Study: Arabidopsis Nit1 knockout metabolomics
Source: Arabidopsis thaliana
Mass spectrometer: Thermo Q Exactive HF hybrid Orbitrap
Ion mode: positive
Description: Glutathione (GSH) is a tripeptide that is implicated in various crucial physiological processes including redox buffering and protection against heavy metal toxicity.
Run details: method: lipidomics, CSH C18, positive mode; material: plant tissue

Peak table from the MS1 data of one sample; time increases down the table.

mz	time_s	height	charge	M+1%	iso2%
812.5801	702	1.2e6	-	-	-
369.2288	702	8.5e5	-	-	-
751.7080	702	7.5e5	1	63	-
836.8232	703	2.6e6	1	60	22
413.8017	703	1.2e6	2	34	-
406.7940	703	6.6e5	2	55	-
619.6187	703	5.5e5	-	-	-
912.8545	704	1.4e6	1	76	-
952.8860	704	4.2e6	1	76	33
931.8260	704	1.9e6	1	52	15
613.5718	704	1.1e6	1	56	-
891.7936	704	8.7e5	1	64	-
957.8416	704	6.2e5	1	54	-
698.6612	706	3.6e6	1	50	15
1005.9148	706	1.2e6	-	-	-
244.7209	706	1.2e6	-	-	-
244.9716	706	8.2e5	-	-	-
244.7290	706	6.3e5	-	-	-
341.3210	706	5.5e5	1	38	-
409.3835	706	5.0e5	1	23	-
999.8307	706	7.4e5	1	92	69
1048.9823	706	5.2e5	1	93	-
477.4463	707	5.1e5	1	42	-
1006.9199	707	9.0e5	-	-	-
784.5500	707	3.1e6	1	38	13
392.7784	707	2.3e6	2	41	-
214.1021	707	1.3e6	-	-	-
545.5092	708	1.4e6	1	50	7
874.8388	708	1.2e6	1	72	22
619.6186	709	2.1e6	1	49	10
919.8255	709	2.0e6	1	75	23
1004.9171	709	7.5e5	-	-	-
226.9516	709	5.8e5	-	-	-
960.8973	709	8.2e5	-	-	-
966.9020	711	4.5e6	1	77	32
214.0803	711	1.9e6	-	-	-
908.8661	711	8.7e5	1	56	19
324.2173	711	5.2e5	1	18	-
214.0741	711	6.7e5	-	-	-
971.8570	711	6.7e5	1	79	30
413.2668	712	2.2e6	1	25	-
961.9003	712	7.2e5	-	-	-
986.9138	712	6.6e5	1	76	45
216.9231	712	5.3e5	-	-	-
940.8860	713	2.3e6	1	74	30
874.8389	713	6.5e5	1	80	-
1049.9041	714	4.1e6	1	87	32
749.6969	714	3.0e6	1	54	16
824.8233	714	2.5e6	1	56	18
766.7237	714	1.1e6	1	58	19
850.8389	714	9.2e5	1	63	18
551.5559	714	8.2e5	1	51	-
840.6123	714	5.5e5	1	53	-
1071.9597	714	5.2e5	1	104	-
420.8099	714	5.2e5	2	54	-
131.1626	714	3.0e6	-	-	-
141.0006	716	4.6e6	-	-	-
876.8539	716	6.2e5	-	-	-
1127.0629	716	2.3e6	1	97	46
323.1970	716	5.6e5	-	-	-
392.7785	717	8.3e5	2	37	-
812.5809	717	7.3e5	1	59	-
406.7940	717	6.6e5	2	54	-
785.5533	717	5.5e5	1	18	-
864.8544	718	2.5e6	1	67	18
959.8567	718	5.0e6	1	74	28
698.6610	718	4.5e6	1	55	16
914.8701	718	3.9e6	1	67	-
985.8724	718	1.8e6	1	77	27
784.5495	718	1.0e6	-	-	-
238.7208	718	9.1e5	2	23	-
890.8707	718	7.5e5	1	78	16
477.4463	718	7.0e5	1	33	-
238.9716	718	6.5e5	-	-	-
259.2421	718	6.1e5	-	-	-
409.3832	718	6.1e5	1	31	-
341.3211	718	5.5e5	1	25	-
217.1951	718	5.5e5	-	-	-
613.5717	718	5.4e5	1	61	-
238.7286	718	5.3e5	-	-	-
191.1794	718	5.2e5	-	-	-
149.1327	718	5.2e5	-	-	-
1024.9794	718	5.0e5	1	60	-
619.6184	718	3.5e6	1	43	-
636.6455	718	6.8e5	-	-	-
1019.7879	719	5.3e5	-	-	-
1006.9398	719	1.8e6	1	77	-
921.8407	719	8.7e5	1	88	-
545.5089	720	9.8e5	1	31	-
447.8333	720	5.0e5	2	56	-
434.8254	721	1.2e6	2	53	-
868.6446	721	1.1e6	1	39	-
904.8843	721	9.9e5	1	72	-
994.9328	722	4.5e6	1	82	31
749.6969	722	4.5e6	1	58	21
1051.9198	722	3.3e6	1	83	30
766.7239	722	1.6e6	1	67	15
1020.9489	722	1.5e6	1	78	35
1054.7990	722	1.4e6	2	169	-
261.7363	722	5.2e5	-	-	-
